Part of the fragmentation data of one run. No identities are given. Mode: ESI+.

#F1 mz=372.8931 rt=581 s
<pre>
• 354.883 | 100
• 313.017 | 64
• 346.877 | 51
• 355.947 | 45
• 338.892 | 44
• 291.894 | 43
• 325.961 | 42
• 339.859 | 41
• 348.402 | 41
• 360.973 | 40
• 152.055 | 39
• 205.085 | 39
• 336.875 | 39
• 173.912 | 38
• 254.907 | 37
• 301.160 | 37
• 365.449 | 37
• 150.975 | 36
• 339.865 | 36
• 272.904 | 34
• 318.909 | 34
• 349.026 | 34
• 371.226 | 34
• 105.982 | 33
• 256.138 | 33
• 364.389 | 33
• 261.004 | 32
• 301.854 | 32
• 355.441 | 32
• 130.090 | 31
• 230.930 | 31
• 317.987 | 31
• 355.831 | 31
• 256.017 | 30
• 259.039 | 30
• 286.932 | 30
</pre>

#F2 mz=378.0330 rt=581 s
<pre>
• 378.038 | 100
• 342.016 | 32
• 320.886 | 31
• 155.924 | 30
• 138.056 | 29
• 244.859 | 28
• 132.016 | 28
• 260.763 | 27
• 127.000 | 27
• 297.966 | 27
• 318.955 | 27
• 350.841 | 27
• 168.001 | 26
• 245.304 | 26
• 360.014 | 26
• 228.026 | 26
• 234.982 | 26
• 363.926 | 26
• 204.974 | 25
• 289.942 | 25
• 296.016 | 25
• 299.908 | 25
• 319.395 | 25
• 332.904 | 25
• 358.918 | 25
• 252.990 | 25
• 329.005 | 25
• 363.353 | 25
• 107.992 | 24
• 137.046 | 24
• 303.375 | 24
• 296.968 | 24
• 298.330 | 24
• 362.917 | 24
• 212.030 | 23
• 230.040 | 23
</pre>

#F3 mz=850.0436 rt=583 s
<pre>
• 850.047 | 100
• 808.004 | 56
• 809.014 | 40
• 802.137 | 35
• 707.963 | 35
• 700.049 | 34
• 778.297 | 33
• 746.287 | 31
• 563.953 | 28
• 313.034 | 25
• 480.021 | 22
• 828.807 | 22
• 752.743 | 21
• 733.867 | 19
• 745.005 | 19
• 718.339 | 18
• 723.834 | 18
• 761.135 | 18
• 291.066 | 17
• 805.689 | 17
• 808.112 | 17
• 489.345 | 16
• 738.134 | 15
• 805.068 | 14
• 313.077 | 13
• 808.971 | 13
• 810.018 | 13
• 812.958 | 13
• 813.417 | 13
• 383.287 | 12
• 779.874 | 12
• 771.561 | 8
• 808.287 | 8
• 413.659 | 4
• 732.445 | 4
</pre>

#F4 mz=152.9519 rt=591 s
<pre>
• 134.941 | 100
• 128.991 | 54
• 152.954 | 37
• 131.001 | 37
• 139.997 | 33
• 118.969 | 33
• 118.926 | 28
• 106.990 | 28
• 110.009 | 27
• 116.932 | 25
• 135.952 | 23
</pre>

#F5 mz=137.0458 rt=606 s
<pre>
• 134.942 | 100
• 106.964 | 85
• 133.976 | 85
• 124.971 | 63
• 137.045 | 60
• 116.932 | 42
• 125.067 | 42
• 97.964 | 40
• 116.976 | 37
• 126.966 | 37
• 125.972 | 36
• 97.958 | 35
• 115.976 | 35
• 120.048 | 33
• 119.974 | 32
• 88.955 | 30
• 128.019 | 29
• 119.036 | 28
• 125.946 | 28
• 128.979 | 28
• 134.970 | 25
• 88.046 | 25
• 118.922 | 24
</pre>

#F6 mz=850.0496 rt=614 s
<pre>
• 808.020 | 100
• 850.049 | 46
• 804.849 | 45
• 245.943 | 42
• 628.760 | 42
• 809.012 | 38
• 706.330 | 26
• 809.979 | 26
• 812.800 | 26
• 706.710 | 25
• 695.412 | 13
• 676.363 | 11
• 677.687 | 11
• 740.714 | 9
• 829.220 | 5
</pre>

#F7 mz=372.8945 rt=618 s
<pre>
• 354.885 | 100
• 336.871 | 96
• 355.886 | 94
• 361.382 | 54
• 356.885 | 53
• 303.892 | 47
• 260.937 | 46
• 209.897 | 44
• 325.972 | 44
• 342.424 | 44
• 346.098 | 44
• 273.049 | 44
• 202.935 | 43
• 223.926 | 43
• 326.403 | 43
• 250.033 | 42
• 156.998 | 41
• 309.065 | 41
• 336.375 | 41
• 222.954 | 41
• 232.938 | 39
• 324.993 | 39
• 299.981 | 37
• 253.909 | 36
• 154.811 | 35
• 330.880 | 35
• 334.027 | 35
• 355.909 | 35
• 234.888 | 35
• 128.046 | 34
• 301.989 | 34
• 321.874 | 34
• 158.014 | 33
• 304.378 | 33
• 320.858 | 33
• 198.963 | 32
</pre>

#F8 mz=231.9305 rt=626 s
<pre>
• 216.939 | 100
• 186.043 | 85
• 158.943 | 82
• 214.920 | 82
• 175.123 | 77
• 195.951 | 72
• 142.130 | 68
• 149.995 | 65
• 188.009 | 64
• 192.234 | 64
• 176.040 | 62
• 194.948 | 61
• 220.077 | 61
• 163.981 | 57
• 198.925 | 57
• 115.970 | 55
• 192.998 | 55
• 178.938 | 54
• 216.979 | 54
• 180.928 | 53
• 188.110 | 53
• 212.915 | 53
• 194.981 | 50
• 211.918 | 50
• 163.963 | 49
• 190.946 | 49
• 146.080 | 46
• 181.916 | 45
• 213.005 | 45
• 230.245 | 45
• 156.963 | 39
• 192.935 | 39
• 212.953 | 36
</pre>

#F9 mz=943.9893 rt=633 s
<pre>
• 943.984 | 100
• 863.612 | 15
• 800.856 | 14
• 848.156 | 12
• 655.710 | 11
• 831.158 | 11
• 842.657 | 9
• 791.626 | 8
• 848.920 | 8
• 716.738 | 8
• 865.173 | 8
• 504.948 | 6
• 939.492 | 4
• 669.926 | 3
• 795.076 | 3
• 932.666 | 3
• 933.833 | 2
</pre>

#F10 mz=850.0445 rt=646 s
<pre>
• 807.998 | 100
• 850.044 | 47
• 676.965 | 43
• 777.761 | 40
• 693.992 | 33
• 808.084 | 31
• 655.974 | 30
• 740.557 | 30
• 276.986 | 28
• 695.030 | 26
• 808.136 | 25
• 768.643 | 24
• 543.947 | 22
• 635.034 | 19
• 812.619 | 19
• 584.966 | 19
• 635.966 | 17
• 809.963 | 17
• 808.985 | 16
• 808.198 | 15
• 810.019 | 15
• 811.044 | 15
• 814.939 | 12
• 808.910 | 12
• 806.554 | 11
• 722.680 | 10
• 745.669 | 10
• 672.459 | 4
</pre>

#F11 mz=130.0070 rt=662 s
<pre>
• 56.956 | 100
• 108.995 | 92
• 112.025 | 92
• 116.934 | 71
• 88.949 | 59
</pre>

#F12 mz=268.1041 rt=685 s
<pre>
• 137.044 | 100
• 136.064 | 39
• 122.041 | 23
• 115.882 | 21
• 246.973 | 21
• 137.068 | 20
• 166.019 | 20
• 244.984 | 20
• 104.872 | 20
• 248.974 | 19
• 85.898 | 19
• 158.004 | 18
• 214.922 | 18
• 224.033 | 18
• 117.862 | 17
• 66.085 | 17
• 232.926 | 16
• 200.926 | 16
• 247.902 | 16
• 228.892 | 14
• 138.044 | 14
• 246.908 | 14
• 126.962 | 13
• 195.926 | 13
• 198.941 | 13
• 206.975 | 13
• 228.932 | 13
• 174.992 | 13
• 209.013 | 13
• 119.030 | 12
• 173.899 | 12
• 133.047 | 11
• 213.130 | 11
</pre>

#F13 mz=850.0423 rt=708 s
<pre>
• 807.984 | 100
• 808.034 | 74
• 809.003 | 67
• 796.651 | 45
• 720.340 | 42
• 808.113 | 38
• 657.788 | 35
• 675.981 | 34
• 732.716 | 32
• 677.501 | 27
• 244.900 | 25
• 291.070 | 25
• 743.222 | 25
• 646.055 | 24
• 810.023 | 24
• 676.053 | 23
• 829.077 | 23
• 845.776 | 22
• 563.982 | 20
• 734.676 | 20
• 752.019 | 18
• 667.277 | 11
• 750.852 | 11
• 752.368 | 7
</pre>

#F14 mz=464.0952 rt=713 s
<pre>
• 464.101 | 100
• 179.045 | 57
• 335.053 | 49
• 436.841 | 43
• 429.834 | 42
• 414.817 | 42
• 417.376 | 40
• 162.024 | 39
• 310.956 | 37
• 368.884 | 36
• 319.051 | 35
• 358.386 | 34
• 442.495 | 34
• 397.248 | 33
• 277.864 | 32
• 336.900 | 32
• 355.996 | 32
• 372.903 | 32
• 433.833 | 32
• 157.015 | 30
• 335.096 | 30
• 137.895 | 29
• 329.900 | 29
• 403.323 | 29
• 140.997 | 29
• 334.980 | 29
• 390.072 | 29
• 408.869 | 29
• 443.839 | 29
• 245.068 | 28
• 389.072 | 27
• 410.829 | 27
• 433.200 | 27
• 112.036 | 26
• 288.133 | 26
• 326.909 | 26
</pre>

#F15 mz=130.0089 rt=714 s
<pre>
• 106.499 | 100
• 97.994 | 97
• 99.513 | 88
• 116.932 | 68
• 57.287 | 60
• 65.170 | 53
</pre>

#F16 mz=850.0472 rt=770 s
<pre>
• 807.996 | 100
• 685.229 | 22
• 796.678 | 21
• 690.742 | 20
• 808.990 | 18
• 740.757 | 18
• 494.001 | 17
• 594.793 | 17
• 833.744 | 17
• 543.961 | 15
• 710.744 | 15
• 628.680 | 14
• 810.031 | 13
• 808.097 | 13
• 621.407 | 12
• 808.604 | 12
• 678.018 | 12
• 809.039 | 12
• 850.050 | 12
• 751.702 | 10
• 675.959 | 10
• 807.796 | 9
• 550.701 | 9
• 697.905 | 9
• 732.914 | 9
• 736.638 | 7
• 805.187 | 7
• 812.295 | 7
• 812.958 | 7
• 816.267 | 7
• 818.438 | 3
</pre>

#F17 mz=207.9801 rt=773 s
<pre>
• 184.967 | 100
• 187.124 | 56
• 124.978 | 44
• 170.993 | 44
• 189.922 | 44
• 121.991 | 42
• 144.977 | 40
• 174.978 | 40
• 138.969 | 39
• 189.049 | 39
• 165.968 | 38
• 131.004 | 35
• 169.952 | 35
• 191.980 | 35
• 182.983 | 34
• 165.008 | 34
• 166.955 | 34
• 206.080 | 34
• 110.980 | 33
• 178.919 | 33
• 100.953 | 31
• 147.925 | 31
• 196.913 | 30
• 141.122 | 30
• 154.070 | 30
• 161.005 | 30
• 122.976 | 28
• 133.982 | 28
• 143.042 | 27
• 174.997 | 27
• 104.075 | 27
• 115.029 | 26
• 164.962 | 26
• 186.963 | 24
• 130.863 | 21
• 131.061 | 20
</pre>

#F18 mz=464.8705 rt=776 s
<pre>
• 388.902 | 100
• 251.021 | 59
• 410.837 | 52
• 397.003 | 48
• 396.068 | 43
• 405.815 | 43
• 399.173 | 42
• 370.032 | 41
• 457.856 | 40
• 386.905 | 39
• 436.866 | 39
• 369.952 | 37
• 283.828 | 35
• 446.848 | 34
• 311.875 | 33
• 388.859 | 33
• 409.339 | 33
• 324.817 | 31
• 376.822 | 31
• 409.842 | 31
• 339.167 | 31
• 179.045 | 30
• 154.033 | 29
• 416.219 | 28
• 448.889 | 28
• 137.049 | 27
• 335.055 | 27
• 433.742 | 27
• 338.062 | 25
• 348.829 | 24
• 279.005 | 23
• 350.882 | 23
• 434.890 | 19
• 376.301 | 17
• 376.861 | 13
• 401.887 | 12
</pre>

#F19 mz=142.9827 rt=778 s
<pre>
• 133.983 | 100
• 142.985 | 98
• 124.976 | 83
• 115.967 | 56
• 106.959 | 47
• 137.016 | 44
• 106.007 | 44
• 134.942 | 44
• 88.947 | 41
• 128.991 | 35
• 140.945 | 30
• 120.980 | 29
• 131.961 | 5
</pre>

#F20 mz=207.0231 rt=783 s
<pre>
• 184.968 | 100
• 147.963 | 74
• 169.988 | 72
• 166.958 | 58
• 177.007 | 54
• 97.956 | 53
• 128.028 | 52
• 182.981 | 49
• 124.975 | 48
• 131.001 | 48
• 124.991 | 47
• 138.965 | 47
• 121.997 | 46
• 158.001 | 45
• 134.945 | 44
• 121.026 | 42
• 96.994 | 41
• 156.968 | 41
• 160.991 | 40
• 165.006 | 39
• 164.965 | 38
• 128.990 | 37
• 120.967 | 36
• 147.000 | 34
• 174.978 | 34
• 161.010 | 33
• 168.008 | 32
• 188.022 | 32
• 125.980 | 30
• 187.028 | 30
• 196.971 | 30
• 144.986 | 29
• 102.970 | 26
• 132.044 | 24
• 149.141 | 15
• 122.994 | 12
</pre>

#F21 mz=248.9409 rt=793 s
<pre>
• 203.049 | 100
• 146.031 | 71
• 212.918 | 45
• 227.907 | 45
• 232.952 | 45
• 116.016 | 40
• 171.120 | 39
• 106.017 | 38
• 172.988 | 38
• 204.050 | 37
• 137.044 | 35
• 109.061 | 34
• 208.028 | 34
• 142.030 | 33
• 202.997 | 32
• 245.902 | 32
• 205.005 | 32
• 152.944 | 31
• 195.918 | 31
• 100.018 | 29
• 160.035 | 29
• 172.969 | 29
• 227.940 | 29
• 227.880 | 29
• 55.982 | 28
• 196.924 | 28
• 223.025 | 27
• 189.123 | 27
• 198.958 | 27
• 222.903 | 27
• 230.921 | 27
• 176.956 | 26
• 136.070 | 25
• 144.011 | 25
• 157.008 | 25
• 210.944 | 25
</pre>

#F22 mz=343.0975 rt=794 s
<pre>
• 130.049 | 100
• 231.048 | 77
• 313.214 | 71
• 263.022 | 45
• 330.399 | 41
• 261.927 | 40
• 179.055 | 39
• 321.885 | 39
• 137.053 | 37
• 162.018 | 37
• 223.126 | 37
• 263.045 | 35
• 270.054 | 35
• 312.068 | 35
• 187.156 | 33
• 233.059 | 33
• 247.968 | 33
• 303.053 | 33
• 145.982 | 32
• 177.031 | 31
• 181.059 | 31
• 299.995 | 31
• 308.087 | 31
• 116.075 | 30
• 301.885 | 30
• 66.041 | 29
• 133.051 | 29
• 245.024 | 29
• 245.046 | 29
• 296.917 | 29
• 331.375 | 29
• 155.078 | 27
• 336.058 | 27
</pre>

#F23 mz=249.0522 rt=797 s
<pre>
• 203.048 | 100
• 249.049 | 64
• 204.046 | 59
• 100.020 | 51
• 136.063 | 38
• 116.023 | 37
• 179.026 | 33
• 198.932 | 32
• 227.940 | 29
• 144.010 | 28
• 227.067 | 28
• 146.026 | 28
• 164.034 | 27
• 175.009 | 27
• 101.032 | 27
• 180.971 | 26
• 166.034 | 26
• 145.907 | 24
• 153.065 | 24
• 156.033 | 24
• 234.145 | 24
• 160.899 | 23
• 231.046 | 23
• 202.935 | 22
• 112.048 | 22
• 137.046 | 22
• 192.976 | 22
• 208.043 | 22
• 225.945 | 22
• 141.042 | 22
• 157.046 | 22
• 162.017 | 22
• 172.946 | 22
• 205.036 | 22
• 201.022 | 21
• 234.955 | 21
</pre>

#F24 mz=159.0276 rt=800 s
<pre>
• 142.978 | 100
• 128.051 | 64
• 133.978 | 54
• 116.975 | 52
• 124.972 | 51
• 128.988 | 48
• 107.006 | 42
• 106.990 | 39
• 113.012 | 39
• 136.969 | 38
• 125.011 | 35
• 142.047 | 34
• 140.942 | 26
• 152.944 | 21
• 134.037 | 12
</pre>

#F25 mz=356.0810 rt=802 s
<pre>
• 222.044 | 100
• 193.002 | 71
• 315.053 | 68
• 162.905 | 53
• 205.015 | 53
• 245.008 | 49
• 222.011 | 48
• 133.058 | 48
• 291.066 | 46
• 220.996 | 43
• 136.061 | 42
• 290.991 | 41
• 309.072 | 41
• 212.938 | 39
• 222.003 | 39
• 330.063 | 39
• 306.034 | 38
• 353.879 | 38
• 145.015 | 37
• 268.135 | 37
• 136.934 | 36
• 225.016 | 36
• 152.060 | 34
• 177.131 | 34
• 214.998 | 34
• 251.993 | 34
• 338.032 | 34
• 139.088 | 34
• 240.011 | 34
• 247.975 | 34
• 238.022 | 33
• 111.053 | 32
• 253.022 | 32
• 292.146 | 32
• 165.025 | 31
• 234.924 | 31
</pre>

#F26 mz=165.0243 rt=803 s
<pre>
• 137.045 | 100
• 141.039 | 37
• 133.986 | 29
• 139.979 | 28
• 98.981 | 24
• 124.026 | 23
• 145.022 | 22
• 128.957 | 20
• 152.983 | 19
• 110.028 | 15
</pre>

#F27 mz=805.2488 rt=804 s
<pre>
• 137.045 | 100
• 537.175 | 43
• 269.086 | 42
• 537.345 | 26
• 556.632 | 21
• 152.050 | 20
• 422.091 | 17
• 534.013 | 17
• 270.085 | 17
• 278.069 | 16
• 389.039 | 16
• 221.747 | 15
• 468.201 | 15
• 548.660 | 14
• 345.192 | 14
• 491.102 | 14
• 668.155 | 14
• 380.024 | 14
• 503.125 | 14
• 538.285 | 13
• 52.957 | 13
• 312.961 | 13
• 364.047 | 13
• 709.170 | 13
• 534.265 | 12
• 416.012 | 12
• 422.130 | 12
• 538.161 | 12
• 594.134 | 12
• 674.270 | 12
• 382.027 | 12
• 660.146 | 12
• 754.867 | 12
• 262.130 | 11
• 274.078 | 11
• 758.127 | 11
</pre>

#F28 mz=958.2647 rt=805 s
<pre>
• 422.098 | 100
• 290.060 | 62
• 356.080 | 58
• 690.680 | 27
• 556.645 | 23
• 556.137 | 16
• 825.723 | 14
• 137.044 | 13
• 690.180 | 12
• 824.743 | 12
• 824.698 | 12
• 423.105 | 10
• 291.069 | 10
• 825.219 | 9
• 224.036 | 9
• 825.371 | 8
• 290.120 | 8
• 694.715 | 8
• 269.099 | 8
• 144.064 | 8
• 827.097 | 8
• 423.171 | 8
• 269.273 | 7
• 424.108 | 7
• 228.042 | 7
• 358.092 | 7
• 420.029 | 7
• 691.185 | 7
• 357.081 | 7
• 290.166 | 7
• 452.193 | 7
• 853.130 | 7
• 270.138 | 7
• 829.363 | 7
• 423.205 | 7
• 500.132 | 7
</pre>

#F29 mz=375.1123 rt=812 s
<pre>
• 354.889 | 100
• 129.106 | 77
• 243.073 | 75
• 321.090 | 75
• 137.045 | 66
• 372.892 | 61
• 288.967 | 54
• 369.868 | 54
• 282.029 | 54
• 129.070 | 53
• 153.077 | 52
• 230.028 | 52
• 153.045 | 51
• 179.015 | 50
• 254.054 | 50
• 298.042 | 49
• 256.060 | 46
• 324.040 | 46
• 130.066 | 44
• 136.065 | 44
• 278.033 | 44
• 318.844 | 43
• 323.700 | 43
• 318.885 | 42
• 322.367 | 42
• 338.091 | 42
• 337.863 | 41
• 63.919 | 40
• 141.103 | 40
• 195.089 | 40
• 202.049 | 40
• 267.111 | 40
• 307.913 | 40
• 308.150 | 40
• 353.902 | 40
• 367.078 | 40
</pre>

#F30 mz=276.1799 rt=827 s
<pre>
• 234.955 | 100
• 235.946 | 94
• 182.981 | 72
• 238.928 | 69
• 239.041 | 63
• 134.945 | 62
• 249.819 | 62
• 276.178 | 62
• 225.984 | 54
• 152.961 | 53
• 146.023 | 52
• 140.922 | 50
• 198.935 | 50
• 198.970 | 50
• 242.150 | 50
• 196.913 | 48
• 216.944 | 48
• 110.031 | 45
• 200.954 | 45
• 137.007 | 44
• 254.048 | 44
• 255.146 | 44
• 210.872 | 43
• 274.154 | 43
• 187.015 | 42
• 233.920 | 42
• 157.128 | 41
• 173.119 | 41
• 230.976 | 41
• 260.157 | 41
• 125.036 | 41
• 162.936 | 41
• 181.954 | 41
• 185.130 | 41
• 229.013 | 41
• 232.923 | 41
</pre>

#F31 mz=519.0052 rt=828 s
<pre>
• 507.503 | 100
• 498.491 | 64
• 427.167 | 48
• 477.242 | 45
• 500.965 | 45
• 269.169 | 44
• 498.605 | 44
• 461.206 | 43
• 514.532 | 42
• 472.008 | 38
• 217.079 | 37
• 485.741 | 37
• 452.147 | 36
• 288.960 | 35
• 511.951 | 35
• 503.224 | 34
• 416.386 | 34
• 464.543 | 34
• 499.015 | 34
• 510.692 | 34
• 433.937 | 33
• 217.111 | 32
• 250.087 | 31
• 313.693 | 31
• 413.668 | 31
• 396.864 | 30
• 431.526 | 30
• 515.714 | 30
• 301.143 | 29
• 432.944 | 29
• 156.075 | 28
• 351.184 | 28
• 448.392 | 28
• 498.667 | 28
• 509.989 | 28
• 80.097 | 28
</pre>

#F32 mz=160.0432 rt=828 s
<pre>
• 116.976 | 100
• 127.024 | 58
• 97.960 | 51
• 134.973 | 50
• 120.011 | 48
• 115.970 | 47
• 138.955 | 46
• 104.961 | 45
• 136.974 | 41
• 89.952 | 38
• 121.997 | 38
• 125.969 | 37
• 133.979 | 37
• 100.962 | 36
• 106.994 | 34
• 119.054 | 34
• 130.050 | 34
• 116.933 | 32
• 141.954 | 30
• 130.009 | 29
• 143.985 | 28
• 124.026 | 26
</pre>

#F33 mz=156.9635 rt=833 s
<pre>
• 106.989 | 100
• 115.964 | 95
• 142.984 | 88
• 97.960 | 58
• 134.986 | 58
• 125.022 | 56
• 133.977 | 55
• 95.085 | 53
• 147.033 | 52
• 125.002 | 48
• 106.963 | 46
• 131.004 | 46
• 134.945 | 44
• 139.067 | 44
• 80.891 | 43
• 98.027 | 41
• 128.961 | 40
• 154.977 | 40
• 130.068 | 38
• 153.052 | 37
• 142.939 | 36
• 124.971 | 35
• 152.956 | 35
• 116.977 | 33
• 124.114 | 31
• 154.959 | 29
• 128.986 | 25
• 134.964 | 25
• 137.030 | 25
• 125.973 | 19
• 143.106 | 18
• 143.080 | 16
• 109.044 | 11
• 119.022 | 10
</pre>

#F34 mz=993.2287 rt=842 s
<pre>
• 993.241 | 100
• 566.191 | 98
• 993.222 | 61
• 188.071 | 57
• 517.114 | 57
• 348.059 | 52
• 438.161 | 48
• 826.170 | 47
• 464.138 | 46
• 190.075 | 45
• 584.186 | 45
• 180.083 | 41
• 342.088 | 41
• 189.051 | 39
• 742.582 | 38
• 277.065 | 37
• 574.504 | 37
• 748.277 | 37
• 250.090 | 36
• 353.146 | 36
• 452.666 | 36
• 688.048 | 36
• 566.998 | 35
• 160.078 | 34
• 210.049 | 34
• 567.185 | 34
• 648.153 | 34
• 659.543 | 34
• 660.094 | 34
• 725.563 | 34
• 789.304 | 34
• 871.077 | 34
• 948.581 | 34
• 306.055 | 34
• 307.075 | 34
• 436.116 | 34
</pre>

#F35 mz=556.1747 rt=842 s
<pre>
• 391.083 | 100
• 137.044 | 91
• 120.080 | 85
• 392.091 | 74
• 446.119 | 65
• 388.082 | 58
• 235.034 | 55
• 434.745 | 53
• 374.101 | 50
• 166.094 | 49
• 303.109 | 48
• 410.059 | 48
• 188.078 | 45
• 412.010 | 44
• 430.085 | 44
• 417.064 | 43
• 162.107 | 42
• 319.008 | 42
• 539.130 | 42
• 382.008 | 42
• 413.246 | 42
• 469.058 | 42
• 519.790 | 42
• 448.888 | 41
• 518.015 | 41
• 337.013 | 40
• 238.098 | 39
• 316.096 | 39
• 420.391 | 39
• 429.215 | 39
• 470.924 | 39
• 210.045 | 38
• 256.122 | 38
• 428.058 | 38
• 436.081 | 38
• 391.288 | 37
</pre>

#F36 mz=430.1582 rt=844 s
<pre>
• 265.081 | 100
• 369.108 | 44
• 188.074 | 42
• 120.081 | 38
• 266.067 | 38
• 361.030 | 33
• 264.103 | 31
• 138.070 | 31
• 204.026 | 31
• 232.971 | 30
• 280.834 | 29
• 342.857 | 29
• 359.429 | 28
• 387.163 | 28
• 364.108 | 27
• 291.100 | 26
• 136.932 | 26
• 250.023 | 26
• 367.652 | 26
• 149.033 | 25
• 155.053 | 25
• 143.118 | 25
• 192.079 | 24
• 408.012 | 24
• 121.981 | 24
• 263.096 | 24
• 275.007 | 23
• 166.088 | 22
• 287.285 | 22
• 333.097 | 22
• 355.999 | 22
• 375.973 | 22
• 427.145 | 22
• 130.052 | 21
• 222.055 | 21
• 131.991 | 21
</pre>

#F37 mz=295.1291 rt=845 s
<pre>
• 120.078 | 100
• 94.991 | 54
• 235.034 | 50
• 175.916 | 44
• 121.087 | 42
• 276.936 | 42
• 252.086 | 41
• 112.968 | 41
• 243.039 | 41
• 130.071 | 40
• 222.045 | 40
• 276.901 | 39
• 293.166 | 39
• 233.922 | 38
• 234.936 | 38
• 247.079 | 38
• 198.036 | 36
• 145.104 | 34
• 204.035 | 34
• 103.053 | 33
• 136.068 | 33
• 286.952 | 33
• 184.011 | 32
• 258.897 | 32
• 270.913 | 32
• 210.900 | 32
• 154.986 | 31
• 166.085 | 31
• 213.048 | 31
• 218.040 | 31
• 251.102 | 31
• 242.063 | 30
• 140.916 | 29
• 247.110 | 29
• 253.956 | 29
</pre>

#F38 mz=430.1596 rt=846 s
<pre>
• 265.081 | 100
• 149.030 | 47
• 120.080 | 43
• 188.070 | 40
• 287.950 | 35
• 368.057 | 33
• 154.084 | 30
• 96.080 | 30
• 229.070 | 30
• 358.205 | 27
• 381.002 | 26
• 116.089 | 26
• 127.049 | 26
• 153.069 | 26
• 266.082 | 26
• 419.910 | 26
• 167.127 | 25
• 251.124 | 25
• 154.111 | 24
• 173.008 | 24
• 331.032 | 24
• 75.961 | 24
• 313.196 | 24
• 228.123 | 23
• 316.838 | 23
• 369.126 | 23
• 411.038 | 23
• 416.077 | 23
• 149.005 | 23
• 152.057 | 23
• 160.040 | 23
• 223.069 | 23
• 110.033 | 22
• 244.828 | 22
• 130.047 | 22
• 192.046 | 22
</pre>

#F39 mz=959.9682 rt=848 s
<pre>
• 959.962 | 100
• 910.102 | 41
• 830.622 | 39
• 786.529 | 38
• 818.734 | 38
• 738.155 | 37
• 740.918 | 37
• 918.110 | 34
• 884.916 | 33
• 789.560 | 31
• 51.936 | 29
• 271.100 | 29
• 952.228 | 29
• 210.040 | 28
• 770.076 | 28
• 474.179 | 27
• 795.163 | 26
• 925.409 | 24
• 791.148 | 24
• 176.042 | 23
• 667.235 | 23
• 497.490 | 21
• 522.064 | 21
• 188.063 | 20
• 679.391 | 20
• 862.178 | 19
• 949.438 | 19
• 505.040 | 18
• 525.021 | 18
• 957.981 | 18
• 595.287 | 17
• 841.899 | 15
• 933.198 | 15
• 452.197 | 12
• 511.248 | 12
• 211.045 | 11
</pre>

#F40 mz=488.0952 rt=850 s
<pre>
• 428.884 | 100
• 410.830 | 93
• 485.867 | 88
• 486.170 | 88
• 482.857 | 79
• 412.261 | 77
• 383.712 | 74
• 426.882 | 74
• 191.963 | 73
• 357.998 | 73
• 443.909 | 73
• 346.049 | 71
• 349.148 | 71
• 350.886 | 70
• 381.425 | 69
• 460.535 | 69
• 273.050 | 67
• 300.852 | 67
• 356.217 | 67
• 407.478 | 66
• 356.078 | 64
• 406.847 | 64
• 459.827 | 64
• 149.880 | 63
• 227.097 | 63
• 314.859 | 63
• 357.182 | 63
• 415.165 | 63
• 382.995 | 62
• 428.847 | 62
• 189.032 | 60
• 247.054 | 59
• 253.060 | 59
• 235.020 | 58
• 260.063 | 58
• 357.036 | 58
</pre>

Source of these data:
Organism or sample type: Mus musculus
MS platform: maXis
Sample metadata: material: brain
Title: Autism MIA mouse model 20140808
Accession: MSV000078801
